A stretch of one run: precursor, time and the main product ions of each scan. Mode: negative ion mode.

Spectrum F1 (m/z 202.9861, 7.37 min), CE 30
m=174.9910 h=1.000
m=160.9752 h=0.360
m=202.9861 h=0.347
m=121.0276 h=0.056

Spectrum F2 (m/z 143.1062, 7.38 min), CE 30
m=143.1064 h=1.000
m=80.7887 h=0.448
m=99.3034 h=0.426

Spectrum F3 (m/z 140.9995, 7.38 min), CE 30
m=119.4956 h=1.000
m=121.3177 h=0.968
m=118.9901 h=0.919
m=77.7253 h=0.828
m=82.7404 h=0.789

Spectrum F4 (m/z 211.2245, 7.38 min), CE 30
m=148.1116 h=1.000
m=146.0959 h=0.475
m=141.0000 h=0.325
m=92.0489 h=0.282
m=136.0422 h=0.277
m=156.0111 h=0.248
m=174.9524 h=0.084
m=134.0265 h=0.065

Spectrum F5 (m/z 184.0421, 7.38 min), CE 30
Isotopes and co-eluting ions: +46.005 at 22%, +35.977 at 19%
m=184.0421 h=1.000
m=166.0315 h=0.118
m=94.9794 h=0.030
m=76.9683 h=0.026

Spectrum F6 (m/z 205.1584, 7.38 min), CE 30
m=205.1585 h=1.000
m=203.0780 h=0.019
m=90.0107 h=0.015
m=99.9838 h=0.013

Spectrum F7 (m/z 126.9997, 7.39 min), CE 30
m=106.3506 h=1.000

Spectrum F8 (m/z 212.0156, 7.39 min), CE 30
m=148.1116 h=1.000
m=146.0960 h=0.436
m=140.9999 h=0.330
m=92.0489 h=0.310
m=156.0109 h=0.253
m=136.0420 h=0.207
m=134.0267 h=0.053

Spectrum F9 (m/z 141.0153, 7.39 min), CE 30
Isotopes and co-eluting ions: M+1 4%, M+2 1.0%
m=75.4838 h=1.000

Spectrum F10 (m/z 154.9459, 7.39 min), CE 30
m=154.9458 h=1.000
m=72.9915 h=0.069
m=106.9754 h=0.016
m=118.8339 h=0.011

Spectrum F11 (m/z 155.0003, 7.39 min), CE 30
m=72.9915 h=1.000
m=73.1150 h=0.148

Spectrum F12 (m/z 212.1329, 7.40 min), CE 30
m=148.1116 h=1.000
m=146.0959 h=0.546
m=140.9998 h=0.348
m=92.0490 h=0.296
m=136.0422 h=0.280
m=156.0109 h=0.263
m=134.0266 h=0.049

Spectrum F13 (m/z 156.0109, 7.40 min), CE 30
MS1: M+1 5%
m=156.0110 h=1.000
m=92.0490 h=0.466
m=79.9794 h=0.039
m=78.9717 h=0.029

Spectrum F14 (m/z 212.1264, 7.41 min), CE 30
m=148.1116 h=1.000
m=146.0959 h=0.478
m=140.9998 h=0.331
m=92.0490 h=0.313
m=136.0421 h=0.244
m=156.0109 h=0.225
m=93.0331 h=0.049

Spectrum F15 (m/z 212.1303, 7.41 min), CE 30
m=148.1116 h=1.000
m=146.0960 h=0.511
m=140.9999 h=0.345
m=92.0490 h=0.285
m=136.0422 h=0.246
m=156.0108 h=0.215
m=134.0262 h=0.053

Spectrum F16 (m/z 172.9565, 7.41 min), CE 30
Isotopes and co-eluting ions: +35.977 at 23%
m=154.9458 h=1.000
m=172.9564 h=0.197

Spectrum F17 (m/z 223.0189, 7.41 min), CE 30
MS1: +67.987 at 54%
m=141.0153 h=1.000

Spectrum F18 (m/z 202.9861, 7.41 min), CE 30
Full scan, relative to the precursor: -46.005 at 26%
m=174.9910 h=1.000
m=160.9751 h=0.436
m=202.9861 h=0.352
m=160.8910 h=0.041

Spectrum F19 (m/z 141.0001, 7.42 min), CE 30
m=118.0217 h=1.000
m=85.1675 h=0.871
m=76.6579 h=0.859
m=132.9423 h=0.857
m=87.6130 h=0.856
m=139.1386 h=0.822
m=90.5567 h=0.783

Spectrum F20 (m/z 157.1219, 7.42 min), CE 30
m=157.1218 h=1.000
m=113.9246 h=0.643
m=98.9375 h=0.130
m=75.0071 h=0.105
m=93.0526 h=0.051
m=113.0956 h=0.033
m=136.0362 h=0.026

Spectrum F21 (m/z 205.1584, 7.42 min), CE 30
m=205.1584 h=1.000
m=143.9176 h=0.016
m=164.9469 h=0.015
m=133.8671 h=0.014

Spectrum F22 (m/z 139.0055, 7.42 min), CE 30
m=96.9585 h=1.000
m=139.0056 h=0.325
m=114.8348 h=0.053

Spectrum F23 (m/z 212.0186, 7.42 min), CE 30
m=148.1116 h=1.000
m=146.0959 h=0.505
m=141.0000 h=0.371
m=92.0489 h=0.303
m=136.0421 h=0.245
m=156.0110 h=0.233
m=134.0263 h=0.056

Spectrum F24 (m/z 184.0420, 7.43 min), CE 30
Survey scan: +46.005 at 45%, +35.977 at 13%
m=184.0420 h=1.000
m=166.0313 h=0.083
m=76.9685 h=0.050
m=94.9789 h=0.032
m=124.0574 h=0.016
m=159.0406 h=0.016
m=156.0485 h=0.015

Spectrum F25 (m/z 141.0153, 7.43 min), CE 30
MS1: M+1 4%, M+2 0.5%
m=113.8609 h=1.000
m=114.4638 h=0.909
m=118.7899 h=0.894
m=83.2184 h=0.854
m=107.0497 h=0.838
m=130.7703 h=0.803
m=137.9253 h=0.740

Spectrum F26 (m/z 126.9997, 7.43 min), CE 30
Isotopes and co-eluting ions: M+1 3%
m=70.5277 h=1.000
m=90.0731 h=0.982

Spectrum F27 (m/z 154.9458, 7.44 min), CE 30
m=154.9458 h=1.000
m=72.9914 h=0.072
m=90.2998 h=0.014

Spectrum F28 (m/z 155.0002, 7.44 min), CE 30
m=72.9915 h=1.000
m=83.6897 h=0.144
m=88.5031 h=0.142
m=109.8186 h=0.141

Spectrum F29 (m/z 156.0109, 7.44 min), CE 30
m=156.0109 h=1.000
m=92.0490 h=0.422
m=79.9794 h=0.041

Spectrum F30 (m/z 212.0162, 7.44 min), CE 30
m=148.1116 h=1.000
m=146.0959 h=0.456
m=140.9999 h=0.329
m=92.0490 h=0.269
m=136.0422 h=0.231
m=156.0109 h=0.225

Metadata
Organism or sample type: Homo sapiens
Acquired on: Thermo Q Exactive Plus Orbitrap
Time: time point 12
Method: CSH, negative mode
Material: jejunum lumen supernatant
Sample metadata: factor: Time point 12
Data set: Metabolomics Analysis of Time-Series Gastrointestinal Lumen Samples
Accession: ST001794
